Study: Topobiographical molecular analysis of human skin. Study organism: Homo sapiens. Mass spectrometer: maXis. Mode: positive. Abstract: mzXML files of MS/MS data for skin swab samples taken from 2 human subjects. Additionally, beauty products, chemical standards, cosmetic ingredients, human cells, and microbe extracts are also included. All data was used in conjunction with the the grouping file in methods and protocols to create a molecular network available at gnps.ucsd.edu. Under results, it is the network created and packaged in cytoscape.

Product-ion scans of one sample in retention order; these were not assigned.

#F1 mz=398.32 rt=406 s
95.77	54
107.08	65
133.04	69
141.92	49
158.97	58
160.99	65
163.14	100
189.05	61
230.36	48
230.55	49
236.90	61
250.75	46
283.26	48
293.90	44
297.25	56
301.26	44
308.84	80
309.21	48
330.20	50
339.21	76
344.17	58
354.19	74
356.25	58
357.19	58
358.04	67
358.98	42
359.53	73
369.03	45
369.61	70
375.04	48
380.75	42
394.99	48
395.28	56
395.40	44
398.27	42
398.31	46

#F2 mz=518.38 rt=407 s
160.00	45
200.02	55
235.12	50
237.12	48
239.15	42
249.19	59
269.90	53
281.15	47
296.48	52
333.03	56
336.93	48
339.99	58
346.88	40
350.27	45
359.26	42
372.96	39
376.00	55
388.55	61
407.96	61
419.18	53
439.78	49
440.16	46
462.16	44
468.03	53
473.17	46
473.69	70
475.75	43
477.76	63
481.20	40
487.16	50
490.26	59
496.59	60
515.33	48
516.29	100
518.39	74
518.39	42

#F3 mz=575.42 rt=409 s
111.12	45
190.00	32
223.21	39
225.15	30
244.00	49
249.03	30
279.21	40
290.56	36
325.10	41
329.81	33
339.22	30
355.40	33
371.18	34
419.95	40
425.20	35
432.24	34
443.64	46
466.22	34
476.86	35
481.43	33
489.27	35
519.10	46
531.30	44
539.12	44
539.26	37
540.51	44
541.49	31
549.37	31
555.39	31
570.16	37
573.45	32
575.10	32
575.21	33
575.25	33
575.41	100
575.78	38

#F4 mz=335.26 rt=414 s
85.49	60
95.29	79
97.15	20
123.34	63
142.88	55
147.19	5
155.13	40
174.89	37
187.04	44
198.19	58
208.91	49
221.18	51
222.98	19
252.20	53
253.28	15
277.21	46
285.21	52
297.06	23
302.29	32
319.34	28
320.31	55
324.76	42
333.15	40
335.26	100
335.36	21

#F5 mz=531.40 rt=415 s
110.59	55
132.18	51
189.97	56
213.05	63
234.12	79
235.87	53
245.07	59
274.21	79
306.58	67
342.12	68
343.16	60
362.74	93
372.03	63
401.04	53
420.08	57
451.30	49
460.21	63
461.15	77
464.52	77
469.08	67
479.24	71
487.11	47
489.19	57
489.23	48
489.70	52
490.12	67
496.35	40
506.22	48
507.21	60
512.65	45
514.13	59
517.85	87
528.35	65
529.25	48
531.38	100
531.42	99

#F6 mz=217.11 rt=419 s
75.11	21
81.75	15
92.77	13
92.90	20
103.00	16
111.88	11
113.03	12
121.06	9
121.32	17
125.52	18
128.55	8
128.70	20
131.00	16
132.59	23
137.38	13
143.75	16
148.89	17
160.15	13
166.14	19
171.42	19
173.78	22
174.90	21
181.12	18
190.54	20
199.96	12
215.10	18
217.11	100
217.17	12
217.20	9
217.36	9

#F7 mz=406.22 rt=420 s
143.00	51
164.55	38
208.87	42
218.37	50
233.04	43
236.25	57
241.29	44
250.68	52
269.44	53
306.40	41
308.22	34
308.77	35
321.21	50
321.25	49
331.81	38
337.86	40
339.22	67
340.22	83
345.19	49
345.28	45
357.23	38
361.25	51
362.21	40
365.20	51
366.05	46
366.23	52
368.22	57
368.40	46
369.27	44
371.27	34
374.31	40
384.19	44
385.20	50
403.22	36
406.21	43
406.33	100

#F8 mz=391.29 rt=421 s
86.12	62
100.08	53
123.40	26
135.70	62
149.02	71
150.64	47
173.74	38
179.00	53
182.02	83
197.10	60
247.17	51
255.15	61
271.60	47
279.16	68
282.61	100
285.17	88
285.28	75
295.18	60
295.78	56
314.43	76
322.84	56
325.16	56
339.18	54
345.22	56
346.21	85
354.34	50
359.27	74
366.63	68
371.17	57
375.03	54
377.15	33
388.20	82
389.27	43
391.20	90
391.24	71
391.28	79

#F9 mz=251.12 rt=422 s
97.99	50
101.77	79
103.11	38
113.54	85
121.03	85
182.01	8
187.98	89
189.03	88
197.91	38
206.97	79
211.99	82
219.44	80
222.10	44
232.05	26
232.08	68
246.98	20
248.19	68
249.11	61
249.15	62
249.20	52
249.35	47
251.05	71
251.12	100
251.24	80

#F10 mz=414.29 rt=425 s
84.88	60
112.51	57
150.38	59
154.96	59
159.99	38
161.97	88
165.13	63
258.16	97
271.15	82
278.97	68
332.45	100
332.95	53
349.30	35
349.43	75
353.28	63
354.66	87
361.25	46
371.17	68
373.31	44
387.26	28
392.52	54
407.92	31
411.28	47
411.38	56
412.09	72
414.27	47
414.30	69
414.34	84

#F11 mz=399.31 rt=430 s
101.32	20
135.34	12
151.02	17
205.19	15
209.06	27
211.43	22
239.07	21
240.10	13
260.09	27
269.66	22
289.25	19
291.41	18
293.97	23
297.83	28
312.24	17
315.82	13
321.20	20
322.23	13
327.25	11
333.19	18
333.34	24
335.82	15
336.04	16
338.79	22
339.33	27
340.25	7
354.33	20
357.18	22
358.17	15
361.93	21
383.15	7
395.49	13
397.26	21
399.20	19
399.25	22
399.31	100

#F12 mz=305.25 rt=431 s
75.45	27
81.63	10
95.08	33
104.42	40
115.39	12
116.10	44
142.38	37
162.91	23
169.72	31
174.19	26
176.04	32
184.88	43
189.01	27
197.85	15
197.92	36
220.05	32
225.92	20
237.70	41
244.72	39
244.99	31
263.16	29
264.51	22
266.02	21
270.88	24
274.09	22
283.05	25
289.79	16
294.93	50
296.85	31
303.21	19
303.59	29
303.61	16
305.08	31
305.16	100
305.23	27
305.26	37

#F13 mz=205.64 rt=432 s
78.55	43
99.10	39
109.27	55
134.62	28
145.96	39
146.39	47
154.57	39
155.24	32
161.09	39
163.94	100
184.60	65
198.61	7
203.15	40

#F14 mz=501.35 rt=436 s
85.83	39
93.72	29
120.15	34
162.66	29
178.13	29
213.60	30
220.18	32
231.65	33
234.68	34
237.10	38
243.93	45
249.16	34
263.13	34
295.15	26
315.01	26
340.25	27
349.28	47
357.13	39
377.00	26
377.33	29
379.13	27
386.31	33
421.18	53
433.19	26
439.15	31
440.29	31
440.78	39
443.24	30
452.31	40
479.02	26
479.26	28
481.19	28
481.75	29
488.75	33
491.17	40
501.35	100

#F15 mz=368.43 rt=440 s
126.99	78
138.98	54
148.80	42
167.10	57
175.90	42
182.29	60
210.33	46
221.27	50
225.25	57
228.03	56
233.37	90
245.15	48
258.68	70
258.93	67
278.11	54
281.10	42
297.71	50
305.58	49
309.09	61
312.06	60
324.34	48
326.99	50
332.74	47
344.41	69
345.05	43
346.21	46
347.72	62
350.25	56
350.30	49
351.34	43
352.35	50
366.18	46
366.23	60
366.26	50
368.25	50
368.42	100

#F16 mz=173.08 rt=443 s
76.40	19
111.21	28
113.94	9
114.74	2
115.74	26
120.78	22
129.13	25
135.92	20
137.06	25
142.28	25
146.50	27
155.11	23
156.11	18
156.99	25
160.95	20
165.18	7
166.98	19
168.26	21
171.14	25
171.38	25
173.08	100

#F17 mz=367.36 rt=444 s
122.80	59
131.44	71
149.65	63
157.90	50
159.01	41
161.70	68
175.93	49
213.32	53
229.20	52
237.13	43
239.94	43
260.93	54
263.24	63
280.97	50
300.91	72
301.77	39
305.25	52
313.55	55
315.90	68
320.38	59
321.13	72
324.09	40
324.89	43
327.20	48
339.22	57
350.34	54
351.04	53
357.23	45
358.06	49
359.24	57
360.39	42
364.34	46
365.13	50
365.19	53
367.19	49
367.37	100

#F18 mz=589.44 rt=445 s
204.01	51
217.93	31
258.81	40
261.22	50
291.22	18
291.31	30
297.88	24
302.12	39
307.84	42
324.86	19
365.13	49
365.55	21
400.23	27
441.34	27
441.88	18
450.90	45
456.14	35
503.30	50
508.86	31
519.07	42
529.52	22
530.13	45
531.80	18
532.45	29
534.86	37
538.75	17
545.06	27
547.63	15
551.33	17
558.62	21
566.13	34
574.33	35
586.21	29
586.46	26
587.19	34
589.43	100

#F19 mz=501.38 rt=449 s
118.81	39
140.94	35
145.25	50
160.34	35
171.14	25
172.13	36
173.89	37
201.08	31
209.00	27
210.92	24
222.96	29
265.02	31
269.78	25
270.05	28
272.93	51
279.27	42
292.13	28
295.20	27
313.21	27
379.15	25
381.17	29
393.01	22
398.63	32
407.85	41
408.56	37
410.04	31
452.27	37
459.14	37
460.29	30
467.81	26
479.22	29
481.36	24
497.44	28
498.44	32
499.37	23
501.37	100

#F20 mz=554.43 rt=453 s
121.22	37
124.66	33
133.08	37
168.28	31
173.08	100
211.53	50
223.06	32
225.07	52
227.84	32
240.24	45
283.27	34
325.24	32
330.39	34
355.07	34
371.10	36
374.10	36
377.22	33
377.72	38
398.06	46
426.84	34
432.57	39
447.44	31
472.21	54
486.33	32
492.92	42
509.12	40
514.18	37
523.97	51
551.35	33
551.90	37
552.35	48
552.50	30
552.88	33
554.29	35
554.44	78
554.49	34

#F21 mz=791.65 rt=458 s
94.58	10
99.63	12
161.35	9
164.00	11
178.60	11
195.00	10
213.87	11
215.95	11
217.46	11
220.00	12
221.18	17
247.60	10
250.19	19
251.20	13
262.46	12
266.18	9
267.17	10
312.38	9
360.32	9
364.21	12
371.67	9
383.15	9
404.31	9
406.33	100
407.34	41
408.31	22
409.31	9
434.70	10
440.00	13
460.73	9
540.13	11
541.82	9
576.11	11
626.34	10
700.29	12
789.40	10

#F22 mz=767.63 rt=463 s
122.06	24
127.27	29
163.14	25
172.12	27
186.08	23
221.18	38
228.19	30
235.05	29
236.17	24
237.71	33
240.23	24
250.18	41
250.22	26
267.93	28
296.06	24
310.17	23
332.19	28
350.35	25
354.82	26
360.33	24
381.29	35
383.21	26
383.27	46
384.21	27
385.24	24
405.31	28
406.33	31
408.31	100
409.04	25
409.31	36
410.33	26
483.05	31
536.65	24
595.53	24
765.45	26
767.50	24

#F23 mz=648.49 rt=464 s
100.94	60
104.15	57
120.78	94
122.67	57
123.89	68
133.08	81
141.13	63
183.01	69
206.15	76
219.19	64
239.15	69
266.17	56
282.99	57
291.23	69
298.41	88
341.24	72
346.21	74
357.25	56
375.81	63
393.22	57
400.26	74
425.31	64
510.22	58
516.91	58
517.37	100
523.80	75
569.41	82
586.47	60
610.48	57
618.41	57
625.60	64
645.46	75
646.46	57
646.88	90
648.47	94
648.74	57

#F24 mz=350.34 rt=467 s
85.61	15
91.88	17
101.78	24
106.38	25
115.37	18
129.98	16
137.47	24
151.09	19
174.91	21
185.05	22
187.02	29
198.06	17
212.29	20
213.02	19
217.01	27
225.66	17
226.18	15
239.06	19
245.46	19
262.11	20
267.00	16
284.96	15
288.78	25
302.26	24
304.26	24
305.27	21
308.30	19
312.45	21
316.81	21
320.24	23
333.26	23
333.33	18
347.91	15
348.34	18
350.18	17
350.35	100

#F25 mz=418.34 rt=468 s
122.14	39
131.92	56
138.41	28
141.04	52
156.88	26
173.06	57
173.13	41
177.12	48
196.01	41
196.98	54
203.36	46
207.01	12
264.20	43
309.28	34
333.15	56
342.19	27
347.36	60
363.29	47
372.34	40
373.31	8
374.00	10
377.51	12
415.27	33
418.33	100

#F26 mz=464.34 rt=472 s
119.08	31
134.89	22
138.99	25
147.90	43
165.09	36
170.99	35
174.90	28
191.00	22
219.38	39
259.85	30
287.02	24
292.02	46
299.09	35
322.23	37
323.79	29
325.62	47
329.61	16
336.17	28
345.23	40
359.21	28
372.33	34
378.34	23
395.19	30
401.25	33
406.32	24
414.69	18
418.33	100
418.82	22
420.00	22
421.23	19
422.16	32
423.15	25
434.19	42
449.25	34
461.38	32
464.33	23

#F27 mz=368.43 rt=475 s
93.22	16
101.37	12
109.10	20
110.69	13
139.07	23
165.13	20
173.01	15
193.19	18
194.24	12
199.29	21
202.88	16
203.79	12
212.17	19
223.09	16
241.40	19
260.73	15
266.68	20
269.27	17
285.29	20
293.15	17
296.44	14
297.23	19
309.21	22
310.21	16
320.95	22
326.54	13
336.63	19
340.66	19
344.12	18
349.27	13
350.34	13
350.91	13
355.62	14
366.14	12
368.35	17
368.43	100

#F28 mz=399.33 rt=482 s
87.29	24
87.52	23
93.27	21
121.97	33
151.15	30
158.01	25
159.00	29
173.01	27
177.12	33
233.95	29
246.99	20
283.26	30
295.19	28
315.82	22
332.97	23
333.18	24
335.31	33
340.19	35
340.36	22
342.88	25
350.34	19
352.20	25
358.84	27
361.14	36
362.27	25
373.95	25
375.86	23
379.31	29
397.07	20
397.21	23
397.29	100
397.33	52
399.21	49
399.25	45
399.28	24
399.31	26

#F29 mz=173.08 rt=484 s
84.40	5
93.89	28
124.08	30
137.96	17
153.13	31
153.96	34
156.11	32
158.94	30
165.36	39
167.25	20
171.13	52
173.08	100

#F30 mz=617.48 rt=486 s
113.00	41
162.56	26
179.20	29
200.12	41
228.91	33
275.21	33
319.24	28
321.24	35
334.12	35
335.24	29
374.11	36
379.36	29
394.09	24
426.85	33
442.88	29
452.73	35
455.44	28
485.20	37
549.81	34
557.01	44
571.41	44
573.10	31
578.27	31
579.41	29
584.40	40
602.53	28
611.76	32
612.20	25
612.92	26
614.48	42
615.43	32
615.46	36
615.54	35
615.62	42
615.75	29
617.47	100

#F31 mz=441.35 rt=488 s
135.04	28
137.79	19
147.97	35
152.94	27
153.02	22
166.01	23
192.93	30
193.16	24
217.06	26
219.95	24
229.08	20
233.16	28
240.95	26
254.84	26
277.18	20
285.33	14
304.97	33
311.85	21
320.78	20
321.47	17
324.96	29
341.31	23
374.95	28
375.82	26
383.69	27
390.94	23
398.21	20
399.23	20
400.26	28
421.13	23
424.45	21
438.19	28
439.30	19
441.24	20
441.28	23
441.35	100

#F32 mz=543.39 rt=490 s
126.14	16
153.99	17
173.08	16
202.44	17
222.91	21
243.00	18
248.05	15
291.06	20
293.85	15
311.12	18
341.20	20
356.29	16
360.84	24
386.98	15
406.33	17
406.34	22
418.25	19
426.17	22
431.46	16
471.91	16
474.82	16
483.34	25
491.79	16
498.49	21
501.14	16
509.66	19
518.86	21
522.42	19
523.06	16
540.85	17
541.12	17
541.33	21
541.37	17
541.49	15
543.39	100
543.50	16

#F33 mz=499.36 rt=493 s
97.62	36
98.95	33
109.36	31
153.61	20
154.90	29
159.95	49
167.28	22
171.21	28
205.08	34
229.01	29
233.04	30
293.19	22
304.83	30
317.13	22
324.47	37
329.99	36
330.18	23
369.32	25
373.84	30
385.36	44
393.21	22
415.74	35
443.82	24
452.76	41
454.79	25
457.32	22
460.26	29
460.81	25
469.15	25
488.79	28
496.56	22
497.07	34
497.20	31
497.39	24
499.37	100
499.43	43

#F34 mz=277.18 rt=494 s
91.06	28
92.68	27
92.70	3
102.90	3
120.97	27
122.45	16
122.56	9
123.90	14
126.95	34
127.22	13
149.01	30
151.86	25
160.99	26
169.29	14
171.79	5
179.07	5
199.69	32
205.16	28
219.17	63
226.09	29
235.13	25
257.24	16
258.25	23
260.93	16
267.29	31
275.16	29
275.23	40
277.10	30
277.18	100
277.21	17

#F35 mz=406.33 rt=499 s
87.03	13
99.40	17
113.13	11
115.44	10
118.37	11
118.50	11
173.70	10
188.99	10
220.17	10
225.34	13
235.40	14
240.48	15
246.00	11
253.73	9
255.95	11
256.69	9
259.83	10
266.78	20
270.63	14
298.16	14
311.65	10
318.40	18
321.63	8
326.94	10
339.24	11
344.23	10
360.33	53
368.06	10
373.28	13
389.14	11
392.36	8
395.26	11
404.33	16
406.24	11
406.27	8
406.33	100

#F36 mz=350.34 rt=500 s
87.64	9
97.10	16
109.10	6
109.36	11
111.12	11
130.79	8
133.09	7
139.03	8
152.81	11
164.40	10
176.14	9
181.10	5
181.57	8
183.14	8
199.17	7
209.45	12
209.56	10
231.91	12
233.11	9
241.59	13
295.28	8
301.44	11
301.54	6
309.20	9
315.30	5
317.19	12
321.32	8
324.98	12
325.27	5
333.32	8
348.09	6
348.17	10
348.33	8
350.27	16
350.34	100
350.62	6

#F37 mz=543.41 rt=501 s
145.05	37
145.52	42
151.21	31
163.82	28
184.90	39
208.13	32
210.12	29
217.07	39
219.17	35
227.08	31
237.22	38
259.96	25
262.95	39
263.27	33
264.20	36
265.98	52
276.94	29
279.16	31
328.95	25
343.17	27
350.27	29
352.22	38
369.23	29
406.33	29
445.83	26
458.13	32
483.18	34
483.32	25
486.69	29
519.50	44
540.46	31
540.86	32
541.41	35
543.39	67
543.43	100
543.49	41

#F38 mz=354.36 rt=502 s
78.71	26
90.59	37
102.34	33
104.54	28
115.06	38
129.99	34
139.95	32
217.26	33
226.19	26
234.52	43
244.14	29
250.18	21
259.11	34
268.08	21
274.91	20
292.24	28
293.22	21
308.22	33
311.32	23
313.20	26
313.29	29
314.29	28
317.63	26
322.32	37
329.77	41
331.30	50
332.16	25
332.30	30
334.00	52
336.32	21
337.28	35
338.34	85
352.18	33
352.30	38
354.32	100
354.37	25

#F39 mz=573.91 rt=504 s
117.30	47
175.96	60
237.99	49
239.14	43
250.06	67
264.19	53
265.17	57
266.52	76
267.02	48
279.55	69
311.31	62
360.32	44
403.12	53
405.33	41
408.93	51
413.26	71
422.13	46
422.79	63
437.24	54
444.27	57
467.29	54
501.37	45
528.47	100
530.48	57
531.44	67
539.01	68
550.45	44
551.59	53
553.68	83
571.20	44
571.38	61
571.42	45
571.47	59
571.52	59
572.34	57
573.90	63

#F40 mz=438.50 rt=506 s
92.26	44
100.07	59
101.09	51
125.09	63
132.86	64
140.87	71
149.02	54
163.15	66
182.02	59
209.82	70
214.17	69
216.43	55
217.89	43
221.18	44
239.72	66
253.45	61
261.14	77
287.04	51
303.45	64
339.22	56
353.22	67
355.28	47
358.91	51
374.21	54
391.29	48
395.22	45
396.88	46
399.23	49
414.11	47
423.32	45
432.86	54
436.11	44
436.36	49
438.36	52
438.39	44
438.51	100
